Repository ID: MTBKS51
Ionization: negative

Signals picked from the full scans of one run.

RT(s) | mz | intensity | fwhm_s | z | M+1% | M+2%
296 | 357.135 | 5.4e1 | 6 | - | - | -
296 | 833.004 | 2.8e1 | 7 | 1 | 57 | -
296 | 777.056 | 2.8e1 | 4 | - | - | -
296 | 203.074 | 2.7e1 | 6 | - | - | -
296 | 700.120 | 2.3e1 | 5 | - | - | -
296 | 121.031 | 1.5e1 | 5 | - | - | -
296 | 467.170 | 7.6e1 | 4 | - | - | -
296 | 485.005 | 6.9e1 | 4 | - | - | -
296 | 617.060 | 2.8e1 | 5 | - | - | -
296 | 379.035 | 1.5e1 | 4 | - | - | -
297 | 395.016 | 7.5e1 | 6 | - | - | -
297 | 455.050 | 6.1e1 | 10 | - | - | -
297 | 307.171 | 3.7e1 | 3 | - | - | -
297 | 820.254 | 3.5e1 | 4 | - | - | -
297 | 724.138 | 1.4e1 | 3 | - | - | -
297 | 351.160 | 6.3e1 | 5 | - | - | -
297 | 577.155 | 5.8e1 | 3 | - | - | -
298 | 539.341 | 1.6e1 | 3 | - | - | -
298 | 680.149 | 6.8e1 | 4 | - | - | -
298 | 943.350 | 2.5e1 | 3 | - | - | -
298 | 875.978 | 1.3e1 | 5 | - | - | -
299 | 478.095 | 5.3e1 | 5 | - | - | -
299 | 349.004 | 2.5e1 | 4 | - | - | -
299 | 779.057 | 1.5e1 | 3 | - | - | -
299 | 509.925 | 1.5e1 | 7 | - | - | -
299 | 165.053 | 8.8e1 | 4 | - | - | -
299 | 420.992 | 7.3e1 | 6 | - | - | -
299 | 1126.048 | 3.9e1 | 4 | - | - | -
299 | 1125.062 | 3.5e1 | 4 | - | - | -
299 | 465.934 | 2.5e1 | 4 | - | - | -
299 | 1124.054 | 1.8e1 | 3 | - | - | -
300 | 187.945 | 4.3e1 | 4 | - | - | -
300 | 143.956 | 4.1e1 | 4 | - | - | -
300 | 463.939 | 3.6e1 | 8 | - | - | -
300 | 729.076 | 3.4e1 | 3 | - | - | -
300 | 786.001 | 2.8e1 | 5 | - | - | -
300 | 959.333 | 2.0e1 | 5 | - | - | -
300 | 558.247 | 1.2e1 | 5 | - | - | -
300 | 150.029 | 1.2e1 | 2 | - | - | -
300 | 687.084 | 1.2e1 | 3 | - | - | -
301 | 820.235 | 3.1e1 | 4 | - | - | -
301 | 557.243 | 3.5e1 | 5 | - | - | -
301 | 329.124 | 1.2e1 | 4 | - | - | -
302 | 497.097 | 3.2e1 | 4 | - | - | -
303 | 761.290 | 1.0e1 | 6 | - | - | -
303 | 416.111 | 6.5e1 | 4 | - | - | -
303 | 845.254 | 1.2e1 | 4 | - | - | -
304 | 520.197 | 4.9e1 | 3 | - | - | -
304 | 618.106 | 4.8e1 | 4 | - | - | -
304 | 753.243 | 4.3e1 | 5 | - | - | -
305 | 517.145 | 3.2e1 | 7 | - | - | -
305 | 744.167 | 3.1e1 | 7 | - | - | -
305 | 173.877 | 1.5e1 | 5 | - | - | -
305 | 134.992 | 1.3e1 | 5 | - | - | -
305 | 561.136 | 1.7e1 | 6 | - | - | -
305 | 162.983 | 1.4e1 | 5 | - | - | -
306 | 807.289 | 2.7e1 | 3 | - | - | -
306 | 389.125 | 2.6e1 | 5 | - | - | -
306 | 207.032 | 9.1e1 | 5 | - | - | -
306 | 119.054 | 5.3e1 | 4 | - | - | -
306 | 100.937 | 1.5e1 | 4 | - | - | -
307 | 119.051 | 5.5e1 | 5 | - | - | -
308 | 515.034 | 2.9e1 | 4 | - | - | -
308 | 419.109 | 2.9e1 | 4 | - | - | -
308 | 409.182 | 1.2e1 | 4 | - | - | -
308 | 372.048 | 1.1e1 | 4 | - | - | -
308 | 514.117 | 6.5e1 | 5 | 1 | 42 | -
308 | 591.181 | 4.0e1 | 4 | - | - | -
308 | 447.168 | 1.3e1 | 3 | - | - | -
308 | 813.310 | 1.1e1 | 4 | - | - | -
308 | 493.121 | 1.1e1 | 3 | - | - | -
309 | 469.211 | 4.4e1 | 4 | - | - | -
309 | 427.101 | 3.7e1 | 5 | - | - | -
309 | 183.018 | 1.9e1 | 12 | - | - | -
309 | 819.244 | 1.8e1 | 6 | - | - | -
310 | 611.113 | 1.2e1 | 7 | - | - | -
310 | 535.316 | 4.5e1 | 7 | - | - | -
310 | 257.134 | 3.9e1 | 4 | - | - | -
310 | 118.997 | 1.1e1 | 11 | - | - | -
311 | 103.922 | 1.4e1 | 12 | - | - | -
311 | 222.057 | 1.1e1 | 4 | - | - | -
311 | 795.299 | 9.1e0 | 4 | - | - | -
312 | 533.174 | 5.6e1 | 4 | - | - | -
312 | 102.952 | 2.7e1 | 16 | - | - | -
312 | 100.935 | 1.0e1 | 5 | - | - | -
312 | 112.991 | 8.1e0 | 7 | - | - | -
312 | 353.108 | 4.8e1 | 3 | - | - | -
312 | 371.120 | 2.8e1 | 4 | - | - | -
312 | 190.928 | 9.1e0 | 4 | - | - | -
312 | 855.272 | 9.0e0 | 4 | - | - | -
313 | 515.158 | 4.0e1 | 5 | - | - | -
313 | 823.323 | 2.7e1 | 4 | 1 | 48 | -
313 | 730.047 | 3.0e1 | 4 | - | - | -
313 | 612.111 | 1.3e1 | 2 | - | - | -
313 | 611.157 | 1.2e1 | 5 | - | - | -
313 | 134.994 | 1.0e1 | 4 | - | - | -
314 | 454.195 | 9.9e0 | 3 | - | - | -
314 | 145.932 | 9.0e0 | 2 | - | - | -
315 | 535.322 | 3.5e1 | 4 | - | - | -
315 | 537.329 | 2.6e1 | 7 | - | - | -
315 | 979.350 | 3.4e1 | 4 | - | - | -
315 | 121.032 | 2.6e1 | 2 | - | - | -
316 | 501.179 | 4.9e1 | 5 | - | - | -
316 | 117.932 | 1.5e1 | 9 | - | - | -
316 | 807.313 | 2.8e1 | 5 | - | - | -
316 | 708.947 | 1.2e1 | 5 | - | - | -
317 | 518.020 | 5.9e1 | 6 | - | - | -
317 | 612.974 | 4.1e1 | 3 | - | - | -
317 | 226.882 | 3.1e1 | 5 | - | - | -
317 | 1494.156 | 1.5e1 | 3 | - | - | -
317 | 1427.299 | 1.4e1 | 4 | - | - | -
317 | 515.011 | 8.1e1 | 6 | 1 | 29 | -
317 | 972.257 | 8.1e1 | 3 | - | - | -
317 | 464.332 | 6.9e1 | 2 | - | - | -
317 | 259.016 | 4.3e1 | 3 | - | - | -
317 | 152.900 | 4.2e1 | 6 | - | - | -
317 | 1142.261 | 4.0e1 | 4 | - | - | -
317 | 816.052 | 3.2e1 | 3 | - | - | -
317 | 115.923 | 2.4e1 | 18 | - | - | -
317 | 507.030 | 1.5e1 | 3 | - | - | -
317 | 184.872 | 1.2e1 | 5 | - | - | -
318 | 1140.240 | 8.8e1 | 5 | - | - | -
318 | 248.852 | 8.5e1 | 4 | - | - | -
318 | 941.200 | 8.4e1 | 4 | - | - | -
318 | 994.123 | 6.9e1 | 4 | - | - | -
318 | 976.123 | 6.1e1 | 4 | - | - | -
318 | 482.083 | 5.2e1 | 6 | - | - | -
318 | 559.021 | 4.8e1 | 6 | - | - | -
318 | 613.988 | 3.1e1 | 4 | - | - | -
318 | 1457.204 | 3.1e1 | 3 | - | - | -
318 | 1014.076 | 2.6e1 | 3 | - | - | -
318 | 986.262 | 2.3e1 | 5 | - | - | -
318 | 1096.366 | 2.1e1 | 4 | - | - | -
318 | 931.235 | 1.8e1 | 7 | - | - | -
318 | 179.888 | 1.7e1 | 4 | - | - | -
318 | 460.080 | 6.7e1 | 4 | - | - | -
318 | 414.097 | 5.7e1 | 6 | - | - | -
318 | 430.094 | 5.7e1 | 4 | - | - | -
318 | 557.022 | 4.3e1 | 4 | - | - | -
318 | 974.135 | 3.6e1 | 5 | - | - | -
318 | 494.080 | 3.4e1 | 4 | - | - | -
318 | 385.152 | 2.6e1 | 4 | - | - | -
318 | 550.072 | 1.9e1 | 4 | - | - | -
318 | 968.269 | 1.1e1 | 5 | - | - | -
319 | 532.068 | 7.0e1 | 5 | - | - | -
319 | 504.072 | 6.6e1 | 5 | - | - | -
319 | 577.017 | 3.4e1 | 4 | - | - | -
319 | 519.030 | 1.2e1 | 6 | - | - | -
319 | 781.292 | 7.4e1 | 5 | - | - | -
319 | 322.028 | 3.1e1 | 4 | - | - | -
319 | 679.143 | 2.1e1 | 8 | - | - | -
319 | 284.894 | 1.5e1 | 2 | - | - | -
320 | 419.139 | 4.0e1 | 3 | 1 | 28 | -
320 | 745.308 | 3.3e1 | 5 | - | - | -
320 | 763.280 | 1.3e1 | 3 | - | - | -
320 | 678.149 | 3.1e1 | 8 | - | - | -
321 | 577.006 | 4.9e1 | 4 | - | - | -
321 | 782.294 | 3.2e1 | 6 | - | - | -
321 | 372.047 | 1.7e1 | 6 | - | - | -
321 | 869.267 | 1.0e1 | 4 | - | - | -
321 | 777.339 | 7.8e1 | 3 | 1 | 57 | -
321 | 102.949 | 2.1e1 | 3 | - | - | -
322 | 839.329 | 2.6e1 | 5 | - | - | -
322 | 677.144 | 8.0e1 | 5 | - | - | -
323 | 535.310 | 4.1e1 | 5 | - | - | -
323 | 704.267 | 3.7e1 | 5 | - | - | -
323 | 162.987 | 1.5e1 | 5 | - | - | -
323 | 869.294 | 1.4e1 | 3 | - | - | -
324 | 745.279 | 1.3e1 | 3 | - | - | -
324 | 887.302 | 2.5e1 | 6 | - | - | -
325 | 223.103 | 5.3e1 | 5 | - | - | -
325 | 439.070 | 2.2e1 | 5 | - | - | -
325 | 103.924 | 1.5e1 | 11 | - | - | -
325 | 705.306 | 8.1e0 | 3 | - | - | -
325 | 428.109 | 2.4e1 | 5 | - | - | -
325 | 247.067 | 2.4e1 | 4 | - | - | -
325 | 135.122 | 1.4e1 | 3 | - | - | -
325 | 562.004 | 1.2e1 | 6 | - | - | -
326 | 484.076 | 5.4e1 | 4 | - | - | -
326 | 573.169 | 3.6e1 | 3 | - | - | -
326 | 733.103 | 1.9e1 | 5 | - | - | -
326 | 726.067 | 1.5e1 | 4 | - | - | -
326 | 419.093 | 7.4e1 | 5 | - | - | -
326 | 223.067 | 5.6e1 | 7 | - | - | -
326 | 500.166 | 2.6e1 | 4 | - | - | -
326 | 808.028 | 2.3e1 | 4 | - | - | -
326 | 639.161 | 2.1e1 | 4 | - | - | -
326 | 277.076 | 1.8e1 | 3 | - | - | -
326 | 607.161 | 1.6e1 | 3 | - | - | -
326 | 718.101 | 1.3e1 | 4 | - | - | -
327 | 690.104 | 8.4e1 | 4 | - | - | -
327 | 419.100 | 7.2e1 | 4 | - | - | -
327 | 677.138 | 6.6e1 | 14 | - | - | -
327 | 613.161 | 3.9e1 | 3 | 1 | 38 | -
327 | 695.117 | 2.5e1 | 5 | - | - | -
327 | 731.061 | 1.7e1 | 5 | - | - | -
327 | 112.990 | 1.2e1 | 5 | - | - | -
327 | 481.090 | 1.0e1 | 4 | - | - | -
327 | 743.032 | 8.1e0 | 5 | - | - | -
328 | 599.247 | 2.8e1 | 3 | - | - | -
